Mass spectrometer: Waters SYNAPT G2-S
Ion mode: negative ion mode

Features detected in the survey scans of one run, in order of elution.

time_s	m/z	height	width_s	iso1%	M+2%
143	163.059	3.8e2	7	-	-
143	469.047	3.5e2	12	-	-
143	477.001	3.5e2	9	-	-
143	374.125	3.2e2	13	-	-
143	274.984	3.2e2	8	-	-
143	101.024	2.9e2	16	-	-
145	261.043	1.0e3	9	-	-
145	428.040	9.8e2	13	-	-
145	285.133	9.0e2	6	-	-
145	612.168	8.3e2	14	-	-
145	401.145	6.5e2	18	-	-
145	261.133	6.2e2	10	-	-
145	212.166	2.7e2	8	-	-
145	596.129	2.5e2	6	-	-
146	347.133	3.2e3	6	-	-
146	213.077	3.0e3	8	-	-
146	258.134	1.5e3	3	-	-
146	353.031	1.4e3	15	-	-
146	332.114	1.1e3	7	-	-
146	199.097	9.7e2	5	-	-
146	628.163	9.7e2	7	-	-
146	275.112	8.4e2	3	-	-
146	169.086	8.2e2	3	-	-
146	361.112	7.5e2	7	-	-
146	245.140	6.9e2	9	-	-
146	397.017	5.6e2	3	-	-
146	181.013	4.6e2	5	-	-
146	204.069	4.0e2	6	-	-
146	413.021	2.8e2	5	-	-
146	463.082	2.5e2	9	-	-
146	260.115	2.4e2	10	-	-
147	203.128	2.1e3	4	-	-
147	171.102	1.6e3	6	-	-
147	321.154	1.5e3	4	-	-
147	212.452	6.4e2	10	-	-
147	343.067	5.5e2	5	-	-
147	226.107	4.8e2	8	-	-
147	244.028	4.0e2	7	-	-
147	330.095	3.0e2	7	-	-
147	647.196	2.8e2	6	-	-
